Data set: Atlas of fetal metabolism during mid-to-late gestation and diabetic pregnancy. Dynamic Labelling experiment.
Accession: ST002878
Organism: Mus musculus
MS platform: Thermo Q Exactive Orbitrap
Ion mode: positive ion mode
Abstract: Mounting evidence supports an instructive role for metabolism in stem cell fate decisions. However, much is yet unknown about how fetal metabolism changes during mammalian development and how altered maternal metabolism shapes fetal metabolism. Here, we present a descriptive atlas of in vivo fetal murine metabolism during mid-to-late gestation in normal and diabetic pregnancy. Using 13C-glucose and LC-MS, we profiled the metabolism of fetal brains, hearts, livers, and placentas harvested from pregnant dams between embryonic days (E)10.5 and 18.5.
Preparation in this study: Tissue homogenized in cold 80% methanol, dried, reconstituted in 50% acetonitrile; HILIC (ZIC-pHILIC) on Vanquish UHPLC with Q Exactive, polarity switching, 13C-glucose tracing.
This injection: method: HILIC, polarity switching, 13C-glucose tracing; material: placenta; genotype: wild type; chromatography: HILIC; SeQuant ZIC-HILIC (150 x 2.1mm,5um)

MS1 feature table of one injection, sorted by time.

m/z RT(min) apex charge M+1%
233.0973 14.56 1.0e4 - -
126.1023 14.56 5.7e3 - -
215.1383 14.56 5.7e3 - -
239.1685 14.56 5.6e3 - -
131.1176 14.56 4.8e3 - -
256.1756 14.56 4.6e3 - -
172.1689 14.56 4.3e3 - -
200.1276 14.56 3.4e3 - -
142.0260 14.56 3.3e3 - -
159.1486 14.56 3.3e3 - -
199.1433 14.56 3.2e3 - -
209.0592 14.56 3.0e3 - -
216.1219 14.56 2.6e3 - -
370.1841 14.56 2.5e3 - -
265.1105 14.62 8.4e3 - -
234.1327 14.62 7.9e3 - -
189.1491 14.62 3.8e3 - -
314.1779 14.62 3.3e3 - -
197.1165 14.62 3.0e3 - -
159.0759 14.62 2.1e3 - -
84.0811 14.67 7.1e3 - -
444.8448 14.67 5.3e3 - -
280.0954 14.67 4.0e3 - -
544.8031 14.67 3.0e3 - -
136.1117 14.67 2.9e3 - -
113.1184 14.67 2.4e3 - -
151.0749 14.67 2.3e3 - -
98.9843 14.67 2.2e3 - -
294.2049 14.67 2.1e3 - -
112.1082 14.73 6.8e3 - -
111.0917 14.73 3.4e3 - -
243.9355 14.73 3.0e3 - -
129.1383 14.73 2.3e3 - -
122.0711 14.78 6.8e3 - -
212.0739 14.78 3.6e3 - -
332.8669 14.78 3.2e3 - -
165.0905 14.78 3.0e3 - -
252.6636 14.84 4.8e3 - -
192.1224 14.84 4.0e3 - -
140.9586 14.90 6.3e3 - -
406.2010 14.90 4.6e3 - -
476.8495 14.90 3.2e3 - -
445.1178 14.90 3.0e3 - -
102.1278 14.90 2.8e3 - -
234.0884 14.95 3.7e3 - -
369.0214 14.95 2.9e3 - -
206.0663 14.95 2.9e3 - -
137.0648 14.95 2.8e3 - -
155.0810 14.95 2.7e3 - -
199.1317 14.95 2.5e3 - -
440.8354 15.01 3.1e3 - -
264.8881 15.01 2.9e3 - -
130.9574 15.01 2.9e3 - -
209.0593 15.01 2.8e3 - -
452.3191 15.01 2.8e3 - -
264.1579 15.01 2.5e3 - -
292.8749 15.07 3.4e3 - -
152.0701 15.07 2.9e3 - -
171.1200 15.07 2.6e3 - -
228.0057 15.07 2.6e3 - -
112.1162 15.13 6.8e3 - -
344.2264 15.13 3.8e3 - -
299.2567 15.13 3.0e3 - -
262.1425 15.13 2.9e3 - -
188.1278 15.13 2.8e3 - -
215.0154 15.13 2.8e3 - -
131.0893 15.13 2.7e3 - -
298.9217 15.13 2.5e3 - -
80.9482 15.13 2.4e3 - -
186.2211 15.18 2.0e3 - -
126.0659 15.24 3.2e3 - -
232.0396 15.35 2.5e3 - -
258.2781 15.41 4.4e3 - -
234.0640 15.41 3.0e3 - -
203.0520 15.41 3.0e3 - -
85.0763 15.41 2.8e3 - -
193.0015 15.41 2.7e3 - -
142.0260 15.41 2.2e3 - -
158.6203 15.46 4.5e3 - -
209.1533 15.46 2.0e3 - -
213.1113 15.52 2.8e3 - -
159.1487 15.52 2.5e3 - -
140.0814 15.52 2.5e3 - -
130.1224 15.52 2.5e3 - -
202.1065 15.58 2.6e3 - -
182.1171 15.58 2.5e3 - -
354.2087 15.58 2.4e3 - -
155.0811 15.63 3.0e3 - -
166.0858 15.63 2.8e3 - -
206.0664 15.63 2.5e3 - -
215.0155 15.69 2.6e3 - -
216.0944 15.69 2.0e3 - -
112.1080 15.75 6.0e3 - -
199.0958 15.75 3.0e3 - -
96.0446 15.75 2.8e3 - -
154.1222 15.75 2.5e3 - -
115.9640 15.75 2.3e3 - -
153.0654 15.80 3.3e3 - -
145.0967 15.80 2.6e3 - -
78.0134 15.80 2.5e3 - -
313.9324 15.80 2.5e3 - -
78.9561 15.80 2.2e3 - -
161.1361 15.80 2.1e3 - -
223.1681 15.86 2.8e3 - -
240.1220 15.86 2.0e3 - -
332.1840 15.91 3.3e3 - -
388.1881 15.91 3.2e3 - -
195.1375 15.91 3.0e3 - -
299.2569 15.97 2.9e3 - -
115.0865 15.97 2.2e3 - -
83.0859 16.02 2.8e3 - -
422.8368 16.02 2.4e3 - -
438.8823 16.02 2.4e3 - -
177.1017 16.08 1.9e4 - -
153.1018 16.08 4.2e3 - -
120.1018 16.08 2.3e3 - -
294.2049 16.08 2.2e3 - -
126.0546 16.14 3.2e3 - -
136.1117 16.14 2.3e3 - -
202.0677 16.19 6.1e3 - -
354.9083 16.19 2.2e3 - -
212.1110 16.25 7.2e3 - -
118.0684 16.25 3.5e3 - -
544.8033 16.25 2.9e3 - -
243.9357 16.25 2.6e3 - -
466.8268 16.25 2.6e3 - -
334.9595 16.25 2.5e3 - -
85.0763 16.25 2.3e3 - -
235.9637 16.25 2.3e3 - -
112.1081 16.30 5.9e3 - -
126.0544 16.30 3.0e3 - -
253.1786 16.30 2.7e3 - -
142.0260 16.30 2.6e3 - -
266.9656 16.30 2.4e3 - -
113.1154 16.36 6.4e4 - -
438.8393 16.36 1.6e4 - -
212.0612 16.36 4.0e3 - -
236.0806 16.36 3.4e3 - -
199.1433 16.36 2.8e3 - -
214.1791 16.36 2.6e3 - -
368.8938 16.36 2.1e3 - -
191.1635 16.42 3.0e3 - -
171.1200 16.42 2.6e3 - -
158.0960 16.42 2.6e3 - -
542.8127 16.47 3.6e3 - -
144.6048 16.47 3.2e3 - -
227.1999 16.47 2.9e3 - -
159.0760 16.47 2.6e3 - -
136.1117 16.47 2.4e3 - -
366.8697 16.53 3.1e3 - -
215.0155 16.53 2.3e3 - -
99.0806 16.53 2.1e3 - -
96.0891 16.58 2.8e3 - -
151.0862 16.64 3.2e3 - -
171.1015 16.64 2.6e3 - -
202.1067 16.69 2.8e3 - -
114.1187 16.69 2.4e3 - -
156.1491 16.69 2.2e3 - -
112.1143 16.75 1.4e4 - -
149.1168 16.75 2.8e3 - -
119.0394 16.80 5.3e4 - -
255.0964 16.80 1.0e4 - -
322.8779 16.80 3.5e3 - -
186.1848 16.80 2.5e3 - -
206.0663 16.80 2.4e3 - -
126.0660 16.86 3.0e3 - -
121.0267 16.86 2.9e3 - -
194.1363 16.86 2.8e3 - -
379.8724 16.86 2.5e3 - -
313.9405 16.86 2.4e3 - -
406.2210 16.86 2.3e3 - -
123.0551 16.92 3.4e4 1 8
177.1269 16.92 2.9e3 - -
172.1690 16.97 2.6e3 - -
382.8439 16.97 2.5e3 - -
119.0394 17.03 5.5e4 - -
316.1868 17.03 4.6e3 - -
300.2005 17.03 2.9e3 - -
130.1224 17.03 2.8e3 - -
224.1270 17.03 2.8e3 - -
101.0792 17.03 2.6e3 - -
264.1582 17.03 2.5e3 - -
294.9301 17.03 2.5e3 - -
87.0443 17.08 3.1e3 - -
244.9444 17.08 3.0e3 - -
284.9192 17.14 3.3e3 - -
352.9359 17.25 2.8e3 - -
240.1697 17.31 3.3e3 - -
160.9009 17.31 2.5e3 - -
154.1221 17.31 2.3e3 - -
213.1098 17.31 2.2e3 - -
313.9325 17.36 2.5e3 - -
222.9950 17.36 2.5e3 - -
234.0884 17.42 3.8e3 - -
134.0808 17.42 2.2e3 - -
340.9140 17.47 3.1e3 - -
98.9843 17.47 2.8e3 - -
299.2568 17.53 3.1e3 - -
188.0913 17.53 2.6e3 - -
102.0131 17.58 5.4e4 - -
